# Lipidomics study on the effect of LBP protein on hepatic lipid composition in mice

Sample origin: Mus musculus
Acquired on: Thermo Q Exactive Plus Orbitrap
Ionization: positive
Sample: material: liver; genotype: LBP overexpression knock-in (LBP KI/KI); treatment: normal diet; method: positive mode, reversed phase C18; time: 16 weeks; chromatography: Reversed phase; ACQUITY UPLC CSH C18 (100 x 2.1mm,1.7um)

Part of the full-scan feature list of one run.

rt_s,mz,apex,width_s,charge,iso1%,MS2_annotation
988,573.490,2.8e6,5,-,-,
988,211.937,2.6e6,5,-,-,
988,211.693,2.4e6,5,-,-,
989,893.703,6.6e6,6,1,58,
989,972.805,4.8e6,5,1,82,C63H106NO6+
989,575.506,4.2e6,8,1,32,
991,872.774,9.0e8,6,1,61,
991,898.789,3.6e8,6,1,66,TG 54:5; C57H100O6 [M+NH4]+
991,877.728,7.4e7,6,1,60,
991,903.744,3.2e7,8,1,59,C57H100O6 [M+Na]+
991,942.853,1.6e7,5,1,63,
991,956.868,1.4e7,6,1,69,
991,927.822,1.2e7,8,1,54,
991,218.190,9.5e6,6,2,20,
991,218.441,5.9e6,6,-,-,
991,218.197,5.9e6,5,2,19,
991,1732.467,5.6e6,6,1,126,
991,982.884,4.8e6,6,1,72,
991,968.867,4.8e6,6,1,83,
991,855.746,4.3e6,5,1,50,
991,224.694,3.8e6,6,2,21,
991,218.447,3.7e6,5,-,-,
991,599.506,3.3e6,5,-,-,
991,1758.483,3.1e6,5,1,123,
991,919.719,3.1e6,8,1,62,
991,224.945,2.4e6,6,-,-,
991,224.701,2.3e6,6,-,-,
993,922.789,2.6e8,5,1,66,
993,948.805,6.8e7,6,1,70,
993,896.774,4.0e7,5,1,64,TG 54:6; C57H98O6 [M+NH4]+
993,927.745,3.5e7,6,1,66,
993,943.719,4.5e6,6,1,68,
993,230.694,3.7e6,5,2,19,
993,910.789,3.7e6,8,1,70,TG 55:6; C58H100O6 [M+NH4]+
993,1006.884,3.6e6,6,1,75,
993,992.869,3.3e6,8,1,70,
993,230.945,2.4e6,6,-,-,
995,953.761,9.0e6,8,1,69,
995,974.821,8.3e6,6,1,77,C63H108NO6+
995,901.729,6.0e6,5,1,78,
996,1425.398,3.1e6,5,1,102,
997,834.758,7.3e6,6,1,59,TG 49:2; C52H96O6 [M+NH4]+
998,860.774,2.9e7,5,1,60,TG 51:3; C54H98O6 [M+NH4]+
998,865.729,9.7e6,5,1,58,C54H98O6 [M+Na]+
998,839.714,2.3e6,6,1,63,
1000,886.790,1.3e7,8,1,64,TG 53:4; C56H100O6 [M+NH4]+
1000,955.776,5.3e6,10,1,64,
1000,891.745,4.2e6,7,1,64,
1000,914.820,2.2e6,7,-,-,
1001,925.808,4.5e7,8,-,-,
1001,929.760,2.0e7,8,1,64,
1001,952.832,1.2e7,9,1,49,
1001,912.805,3.2e6,12,1,72,TG 55:5; C58H102O6 [M+NH4]+
1001,945.731,2.5e6,13,1,69,
1002,898.790,1.0e8,5,1,63,
1002,903.745,2.7e7,5,1,66,
1002,919.719,3.3e6,5,1,54,
1002,982.884,2.6e6,5,1,65,
1002,968.869,2.3e6,5,1,63,
1004,936.805,2.5e6,7,1,62,TG 57:7; C60H102O6 [M+NH4]+
1006,822.758,1.6e8,5,1,56,TG 48:1; C51H96O6 [M+NH4]+
1006,853.729,3.3e7,6,1,61,
1006,827.713,1.1e7,5,1,54,
1006,801.698,7.0e6,5,-,-,
1006,549.490,5.9e6,5,-,-,
1006,869.703,3.7e6,6,1,57,
1006,1684.466,3.7e6,5,1,118,
1006,1659.456,3.3e6,4,-,-,
1006,906.849,3.2e6,5,1,57,
1006,893.840,2.3e6,5,-,-,
1007,848.774,4.4e8,6,1,60,TG 50:2; C53H98O6 [M+NH4]+
1007,796.742,1.2e8,5,1,54,TG 46:0; C49H94O6 [M+NH4]+
1007,932.867,9.1e6,6,1,58,
1007,918.852,9.0e6,6,1,63,C58H112NO6+
1007,577.522,5.8e6,6,1,44,C37H69O4+
1007,212.190,5.2e6,6,2,18,
1007,1710.483,3.7e6,6,1,126,
1007,551.506,3.7e6,6,1,37,
1007,523.474,3.6e6,5,-,-,
1007,212.196,3.2e6,6,-,-,
1007,212.441,3.1e6,6,-,-,
1007,866.821,3.0e6,7,-,-,
1008,874.789,1.6e9,5,1,61,
1008,900.804,4.3e8,5,1,65,
1008,879.744,6.6e7,7,1,57,
1008,944.868,2.9e7,5,1,66,
1008,958.884,2.5e7,5,1,68,
1008,905.760,2.0e7,10,1,65,
1008,218.694,1.9e7,5,2,20,
1008,575.506,1.2e7,6,1,45,
1008,218.945,1.2e7,5,-,-,
1008,601.522,1.1e7,5,1,42,C39H70O5 [M+H-H2O]+
1008,218.701,8.7e6,5,2,19,
1008,930.848,7.9e6,6,1,51,
1008,970.885,7.8e6,5,1,65,
1008,1731.544,7.0e6,5,1,117,
1008,1736.499,6.6e6,6,1,111,
1008,984.901,6.4e6,5,1,73,
1008,895.718,5.7e6,7,1,66,
1008,218.951,5.4e6,5,-,-,
1008,1706.530,5.2e6,5,-,-,
1008,225.198,5.0e6,5,2,21,
1008,857.764,4.2e6,5,1,55,
1008,1762.511,3.3e6,6,1,136,
1008,225.448,2.9e6,5,-,-,
1008,1705.527,2.7e6,4,-,-,
1008,915.814,2.7e6,5,-,-,
1008,225.205,2.1e6,5,-,-,
1010,926.820,3.4e7,11,1,70,TG 56:5; C59H104O6 [M+NH4]+
1010,301.546,3.7e6,5,-,-,
1012,921.732,2.4e6,10,1,65,
1016,862.790,2.5e7,5,1,59,TG 51:2; C54H100O6 [M+NH4]+
1016,810.759,1.3e7,7,1,57,
1016,836.774,1.1e7,5,1,61,TG 49:1; C52H98O6 [M+NH4]+
1016,952.836,9.7e6,10,1,71,
1016,931.776,9.6e6,12,1,63,C59H104O6 [M+Na]+
1016,867.745,9.2e6,7,1,64,
1016,841.730,3.9e6,5,1,60,C52H98O6 [M+Na]+
1016,957.792,3.7e6,9,1,70,C61H106O6 [M+Na]+
1016,978.849,2.3e6,16,1,78,TG 60:7; C63H108O6 [M+NH4]+
1017,888.805,2.6e7,5,1,63,TG 53:3; C56H102O6 [M+NH4]+
1017,893.761,1.0e7,5,1,62,C56H102NaO6+
1017,914.821,6.5e6,7,1,71,TG 55:4; C58H104O6 [M+NH4]+
1017,815.714,4.5e6,5,1,63,
1017,919.777,2.3e6,7,1,71,C58H104NaO6+
1019,369.353,4.3e6,7,1,30,C27H45+
1024,876.805,8.9e8,6,1,61,TG 52:2; C55H102O6 [M+NH4]+
1024,902.820,2.5e8,6,1,65,TG 54:3; C57H104O6 [M+NH4]+
1024,881.760,3.5e7,6,1,61,C55H102O6 [M+Na]+
1024,855.745,2.2e7,9,1,62,
1024,946.884,1.4e7,6,1,72,
1024,960.899,1.3e7,6,1,66,
1024,907.776,1.3e7,8,1,62,C57H104NaO6+
1024,603.538,9.8e6,6,1,49,C39H72O5 [M+H-H2O]+
1024,219.198,9.2e6,6,2,19,
1024,219.204,6.1e6,6,-,-,
1024,1688.497,6.1e6,7,1,123,
1024,1709.559,5.9e6,4,1,123,
1024,219.448,5.6e6,6,-,-,
1024,1714.516,4.5e6,7,1,136,
1024,1736.578,4.4e6,4,-,-,
1024,897.736,3.8e6,5,1,66,
1024,1740.533,3.6e6,5,1,125,
1024,219.455,3.6e6,4,-,-,
1024,986.916,3.3e6,5,1,63,
1024,972.899,3.1e6,6,1,91,
1024,225.701,2.7e6,6,-,-,
1025,850.789,7.9e8,4,1,60,
1025,928.836,3.7e7,6,1,75,TG 56:4; C59H106O6 [M+NH4]+
1025,577.521,3.2e7,4,1,36,C37H69O4+
1025,908.867,1.8e7,7,1,72,
1025,934.883,1.2e7,6,1,58,
1025,920.868,1.2e7,6,1,69,
1025,212.694,7.9e6,4,-,-,
1025,1683.544,7.7e6,4,1,120,
1025,1657.528,7.6e6,6,1,133,
1025,212.700,5.6e6,4,2,13,
1025,1662.481,4.8e6,6,1,112,
1025,301.546,4.7e6,7,-,-,
1025,212.944,4.6e6,4,-,-,
1025,212.951,2.9e6,4,-,-,
1026,824.774,1.3e9,6,1,58,
1026,551.506,6.6e7,6,1,36,
1026,894.852,2.2e7,6,1,64,
1026,206.190,1.2e7,6,2,17,
1026,1631.512,1.2e7,5,1,120,
1026,206.196,9.5e6,6,2,13,
1026,206.441,7.5e6,6,-,-,
1026,778.768,5.8e6,5,1,58,
1026,206.447,5.2e6,6,-,-,
1026,761.742,3.0e6,6,-,-,
1027,829.729,3.1e7,10,1,57,
1027,1636.466,6.8e6,6,1,127,
1027,845.703,3.2e6,10,1,69,
1027,955.855,2.8e6,11,1,63,
1028,933.787,2.2e6,21,1,61,
1032,864.805,2.7e7,7,1,62,TG 51:1; C54H102O6 [M+NH4]+
1032,890.821,1.7e7,5,1,63,TG 53:2; C56H104O6 [M+NH4]+
1032,916.837,6.0e6,5,1,60,TG 55:3; C58H106O6 [M+NH4]+
1032,895.777,3.8e6,7,1,62,
1034,838.790,7.3e7,5,1,58,TG 49:0; C52H100O6 [M+NH4]+
1034,843.745,1.7e7,5,1,57,C52H100O6 [M+Na]+
1034,869.761,5.6e6,7,1,61,
1038,909.792,9.9e6,4,-,-,
1038,369.353,8.9e6,4,-,-,
1038,935.808,5.4e6,5,-,-,
1039,904.836,9.7e7,6,1,66,TG 54:2; C57H106O6 [M+NH4]+
1039,930.852,3.2e7,5,1,70,
1039,883.776,3.1e7,5,1,65,C55H104O6 [M+Na]+
1039,956.866,6.3e6,6,1,68,
1039,1744.563,3.1e6,9,1,121,
1039,899.750,2.8e6,6,1,81,
1040,878.820,1.1e9,6,1,61,TG 52:1; C55H104O6 [M+NH4]+
1040,948.899,1.8e7,5,1,76,
1040,962.915,1.6e7,5,1,71,
1040,605.554,1.3e7,5,1,40,C39H73O4+
1040,219.702,1.2e7,5,2,21,
1040,577.522,1.1e7,5,1,41,C37H69O4+
1040,1740.610,8.3e6,5,-,-,
1040,219.952,7.5e6,5,-,-,
